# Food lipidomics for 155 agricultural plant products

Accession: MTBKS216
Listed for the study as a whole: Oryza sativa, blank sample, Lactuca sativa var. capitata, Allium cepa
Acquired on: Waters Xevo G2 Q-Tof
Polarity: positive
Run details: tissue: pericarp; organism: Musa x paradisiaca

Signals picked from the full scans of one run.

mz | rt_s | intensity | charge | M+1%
190.955 | 756 | 1.3e3 | - | -
427.375 | 756 | 3.9e2 | - | -
170.129 | 757 | 1.7e3 | - | -
391.285 | 757 | 1.3e3 | - | -
125.107 | 757 | 4.2e2 | - | -
695.457 | 757 | 2.8e2 | - | -
111.091 | 757 | 8.0e2 | - | -
183.150 | 757 | 5.5e2 | - | -
171.134 | 758 | 3.1e2 | - | -
690.515 | 759 | 4.9e2 | - | -
171.146 | 759 | 6.3e2 | - | -
188.959 | 759 | 9.8e2 | - | -
155.120 | 760 | 3.7e2 | - | -
139.126 | 760 | 6.4e2 | - | -
690.484 | 760 | 4.2e2 | - | -
114.094 | 760 | 3.6e2 | - | -
169.133 | 760 | 1.0e3 | - | -
128.106 | 760 | 3.8e2 | - | -
167.032 | 760 | 3.5e2 | - | -
149.931 | 761 | 1.3e3 | - | -
219.173 | 761 | 4.0e2 | - | -
391.284 | 761 | 1.1e3 | - | -
691.498 | 761 | 7.6e2 | - | -
139.121 | 761 | 5.7e2 | - | -
688.490 | 761 | 7.6e2 | - | -
129.067 | 761 | 4.0e2 | - | -
129.105 | 762 | 4.0e2 | - | -
392.295 | 762 | 3.5e2 | - | -
712.481 | 762 | 3.0e2 | - | -
149.020 | 762 | 8.3e2 | - | -
695.464 | 762 | 3.9e2 | - | -
688.502 | 763 | 5.7e2 | - | -
169.138 | 763 | 3.3e2 | - | -
151.122 | 764 | 4.4e2 | - | -
169.134 | 764 | 8.6e2 | - | -
129.103 | 764 | 6.7e2 | - | -
155.117 | 765 | 3.5e2 | - | -
207.168 | 765 | 3.4e2 | - | -
139.127 | 765 | 3.5e2 | - | -
279.158 | 765 | 3.2e2 | - | -
714.515 | 766 | 3.5e2 | - | -
114.090 | 766 | 4.2e2 | - | -
716.527 | 766 | 3.2e2 | - | -
251.181 | 766 | 5.4e2 | - | -
301.206 | 766 | 4.0e2 | - | -
147.932 | 767 | 1.3e3 | - | -
215.020 | 767 | 2.8e2 | - | -
690.507 | 767 | 1.1e3 | - | -
716.515 | 768 | 6.2e2 | - | -
139.120 | 768 | 2.9e2 | - | -
714.482 | 768 | 6.1e2 | - | -
190.957 | 768 | 1.0e3 | - | -
391.282 | 768 | 7.5e2 | - | -
169.132 | 768 | 5.2e2 | - | -
691.512 | 769 | 3.7e2 | 1 | 46
712.494 | 769 | 3.7e2 | - | -
129.105 | 769 | 4.7e2 | - | -
673.474 | 769 | 2.9e2 | - | -
149.023 | 770 | 3.8e2 | - | -
155.119 | 770 | 3.0e2 | - | -
188.958 | 771 | 1.1e3 | - | -
690.498 | 771 | 8.3e2 | - | -
169.132 | 771 | 4.6e2 | - | -
129.103 | 771 | 3.4e2 | - | -
171.148 | 771 | 8.6e2 | - | -
171.156 | 772 | 3.8e2 | - | -
199.003 | 772 | 3.7e2 | - | -
241.204 | 772 | 2.9e2 | - | -
690.508 | 772 | 6.8e2 | - | -
207.159 | 772 | 5.8e2 | - | -
125.113 | 773 | 4.2e2 | - | -
714.526 | 773 | 3.8e2 | - | -
128.105 | 773 | 3.6e2 | - | -
688.492 | 773 | 5.9e2 | - | -
690.504 | 773 | 6.8e2 | - | -
573.481 | 773 | 2.8e2 | - | -
714.500 | 774 | 3.5e2 | - | -
171.150 | 775 | 6.0e2 | - | -
716.503 | 776 | 5.7e2 | - | -
688.487 | 776 | 2.8e2 | - | -
169.125 | 776 | 5.1e2 | - | -
391.279 | 776 | 4.2e2 | - | -
118.085 | 777 | 6.2e2 | - | -
125.108 | 777 | 3.2e2 | - | -
190.958 | 777 | 9.4e2 | - | -
169.133 | 777 | 3.0e2 | - | -
183.148 | 778 | 3.4e2 | - | -
186.044 | 778 | 4.1e2 | - | -
195.122 | 779 | 2.8e2 | - | -
190.956 | 780 | 8.8e2 | - | -
716.494 | 780 | 3.0e2 | - | -
129.105 | 781 | 3.5e2 | - | -
251.188 | 781 | 4.5e2 | - | -
186.043 | 782 | 4.5e2 | - | -
219.089 | 782 | 2.7e2 | - | -
190.959 | 783 | 8.1e2 | - | -
169.133 | 783 | 3.6e2 | - | -
200.059 | 784 | 4.2e2 | - | -
196.999 | 784 | 3.3e2 | - | -
156.137 | 784 | 3.3e2 | - | -
128.109 | 785 | 3.8e2 | - | -
129.103 | 785 | 3.8e2 | - | -
207.158 | 785 | 2.7e2 | - | -
188.958 | 786 | 8.9e2 | - | -
144.983 | 786 | 4.9e2 | - | -
127.080 | 786 | 3.3e2 | - | -
197.003 | 788 | 3.6e2 | - | -
147.935 | 788 | 8.8e2 | - | -
146.980 | 789 | 3.2e2 | - | -
170.127 | 789 | 7.6e2 | - | -
200.063 | 789 | 4.2e2 | - | -
146.977 | 790 | 3.7e2 | - | -
146.984 | 790 | 3.6e2 | - | -
391.288 | 790 | 2.9e2 | - | -
149.932 | 791 | 1.3e3 | - | -
182.986 | 791 | 3.0e2 | - | -
171.150 | 792 | 7.0e2 | - | -
125.985 | 793 | 4.7e2 | - | -
186.047 | 795 | 3.4e2 | - | -
196.999 | 795 | 6.7e2 | - | -
129.103 | 795 | 3.5e2 | - | -
197.003 | 796 | 3.5e2 | - | -
171.155 | 796 | 3.2e2 | - | -
155.976 | 796 | 4.2e2 | - | -
146.982 | 797 | 6.6e2 | - | -
688.492 | 797 | 3.2e2 | - | -
190.957 | 798 | 1.1e3 | - | -
103.953 | 798 | 2.8e2 | - | -
149.026 | 798 | 3.2e2 | - | -
147.934 | 799 | 1.2e3 | - | -
170.134 | 800 | 4.8e2 | - | -
190.959 | 800 | 9.4e2 | - | -
690.502 | 801 | 3.9e2 | - | -
139.121 | 802 | 3.7e2 | - | -
170.130 | 803 | 8.8e2 | - | -
190.955 | 805 | 6.2e2 | - | -
144.983 | 805 | 1.8e3 | - | -
155.975 | 806 | 3.0e2 | - | -
146.981 | 807 | 9.6e2 | 1 | 16
147.935 | 807 | 7.0e2 | - | -
197.002 | 807 | 4.7e2 | - | -
103.956 | 807 | 3.5e2 | - | -
188.955 | 808 | 6.9e2 | - | -
149.024 | 808 | 2.7e2 | - | -
155.973 | 809 | 3.1e2 | - | -
190.961 | 809 | 8.9e2 | - | -
182.986 | 809 | 4.2e2 | - | -
170.133 | 810 | 6.6e2 | - | -
197.001 | 811 | 5.6e2 | - | -
169.131 | 812 | 5.2e2 | - | -
198.163 | 812 | 2.8e2 | - | -
158.157 | 812 | 4.2e2 | - | -
129.102 | 812 | 3.5e2 | - | -
147.931 | 813 | 1.0e3 | - | -
196.998 | 813 | 4.4e2 | - | -
188.959 | 813 | 1.1e3 | - | -
197.003 | 814 | 7.0e2 | - | -
155.973 | 815 | 2.8e2 | - | -
171.149 | 816 | 7.8e2 | - | -
251.183 | 816 | 3.1e2 | - | -
188.961 | 817 | 7.0e2 | - | -
147.934 | 817 | 1.1e3 | - | -
103.958 | 818 | 3.6e2 | - | -
146.984 | 819 | 8.1e2 | - | -
161.083 | 819 | 3.8e2 | - | -
170.131 | 819 | 7.8e2 | - | -
146.982 | 820 | 1.1e3 | - | -
188.959 | 820 | 1.2e3 | - | -
190.960 | 820 | 1.3e3 | - | -
147.929 | 821 | 7.6e2 | - | -
197.005 | 821 | 5.0e2 | - | -
182.987 | 822 | 3.0e2 | - | -
171.152 | 822 | 7.8e2 | - | -
129.105 | 822 | 3.3e2 | - | -
149.933 | 823 | 1.3e3 | - | -
169.134 | 824 | 3.9e2 | - | -
171.149 | 825 | 9.3e2 | - | -
129.107 | 826 | 2.9e2 | - | -
129.102 | 826 | 3.3e2 | - | -
138.072 | 827 | 2.9e2 | - | -
155.977 | 829 | 2.8e2 | - | -
251.185 | 830 | 3.2e2 | - | -
279.088 | 831 | 5.0e2 | - | -
129.106 | 831 | 3.0e2 | - | -
149.933 | 831 | 1.4e3 | - | -
171.151 | 831 | 7.8e2 | - | -
241.201 | 831 | 2.8e2 | - | -
170.129 | 832 | 6.2e2 | - | -
197.004 | 832 | 4.3e2 | - | -
188.966 | 833 | 3.3e2 | - | -
188.957 | 836 | 9.0e2 | - | -
196.998 | 836 | 6.6e2 | - | -
171.147 | 837 | 1.1e3 | - | -
129.103 | 837 | 5.0e2 | - | -
182.982 | 837 | 2.9e2 | - | -
111.094 | 838 | 3.0e2 | - | -
182.988 | 838 | 3.2e2 | - | -
197.007 | 839 | 3.7e2 | - | -
207.164 | 839 | 3.7e2 | - | -
169.137 | 840 | 3.3e2 | - | -
